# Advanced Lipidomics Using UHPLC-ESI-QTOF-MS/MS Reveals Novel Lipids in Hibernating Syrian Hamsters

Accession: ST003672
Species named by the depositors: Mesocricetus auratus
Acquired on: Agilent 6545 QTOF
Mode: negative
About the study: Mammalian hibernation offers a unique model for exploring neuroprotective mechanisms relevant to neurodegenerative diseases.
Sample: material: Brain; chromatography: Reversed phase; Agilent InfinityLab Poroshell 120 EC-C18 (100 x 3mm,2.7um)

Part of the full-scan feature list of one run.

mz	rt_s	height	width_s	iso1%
1074.700	733	3.7e3	6	48
854.708	733	3.6e3	6	51
992.697	733	2.8e3	6	58
988.675	733	2.1e3	3	70
1156.703	733	1.5e3	3	-
960.644	733	1.5e3	3	90
914.728	733	1.3e3	5	46
826.633	733	1.3e3	4	61
689.571	733	7.8e2	7	-
917.703	733	7.3e2	5	84
913.660	733	6.2e2	3	-
770.606	734	3.2e3	5	45
900.713	734	2.7e3	5	56
800.616	734	2.5e3	6	41
555.513	734	2.3e3	3	-
337.235	734	1.9e3	199	-
796.623	734	1.6e3	5	52
982.717	734	1.4e3	3	-
956.717	734	1.0e3	6	-
852.609	734	9.3e2	4	-
882.618	734	8.6e2	3	-
885.627	734	8.4e2	3	-
879.672	734	7.9e2	3	-
607.566	734	7.9e2	16	-
886.644	734	6.5e2	3	-
903.688	735	3.2e3	4	51
1026.773	735	1.5e3	4	-
1052.788	735	8.3e2	3	68
883.686	735	8.0e2	3	-
1048.756	735	6.4e2	3	-
1054.784	736	2.2e3	3	64
988.771	736	1.9e3	4	76
579.535	736	9.4e2	13	-
1111.774	736	6.8e2	3	-
898.734	736	1.7e3	3	68
902.686	737	2.7e3	6	-
938.757	737	2.1e3	3	62
983.020	737	1.3e3	6	-
565.519	737	1.2e3	37	-
1058.706	737	1.1e3	3	-
894.624	737	7.4e2	3	-
926.691	737	3.2e3	3	58
780.587	737	2.2e3	16	-
626.358	737	1.6e3	3	46
1036.725	737	1.5e3	3	101
899.682	737	1.3e3	5	-
990.787	737	1.2e3	5	63
984.687	737	1.1e3	6	74
944.649	737	1.0e3	3	-
972.680	737	1.0e3	3	66
669.569	737	7.4e2	4	-
304.046	738	6.1e2	9	-
695.583	739	2.4e3	5	-
715.589	739	1.9e3	5	55
884.718	739	1.6e3	3	69
648.629	739	1.3e3	3	61
736.608	739	1.0e3	3	-
409.404	739	3.2e3	31	34
752.676	739	1.7e3	5	53
860.673	739	9.4e2	5	-
658.590	739	9.1e2	3	-
887.693	739	8.0e2	3	-
659.592	739	6.7e2	3	-
824.697	739	6.2e2	3	-
696.605	739	2.5e3	3	-
755.652	739	8.9e2	6	-
642.581	739	7.5e2	6	66
809.581	739	6.3e2	9	-
954.748	740	2.8e3	4	63
729.635	740	2.7e3	4	38
1030.782	740	1.8e3	5	76
774.621	740	1.6e3	4	-
734.664	740	1.1e3	3	53
338.239	740	6.9e2	21	-
660.629	740	6.1e2	4	-
664.624	740	3.8e3	3	57
724.639	740	3.3e3	4	52
670.590	740	3.2e3	3	52
748.607	740	2.4e3	3	43
727.620	740	2.2e3	4	65
700.601	740	2.0e3	4	60
895.702	740	1.7e3	4	63
1006.779	740	1.6e3	5	68
702.612	740	1.6e3	4	55
780.634	740	1.6e3	4	55
981.771	740	1.5e3	4	59
652.619	740	1.1e3	2	-
493.347	740	9.4e2	2	-
634.614	740	9.2e2	4	-
842.708	741	3.3e3	4	53
422.299	741	2.1e3	174	-
871.682	741	8.4e2	3	-
759.644	741	7.8e2	4	-
118.969	741	7.1e2	8	-
483.300	741	6.9e2	9	-
713.644	741	6.6e2	6	-
880.716	741	6.6e2	2	-
205.159	741	6.2e2	60	-
1012.772	741	2.3e3	3	70
1008.797	741	1.5e3	3	51
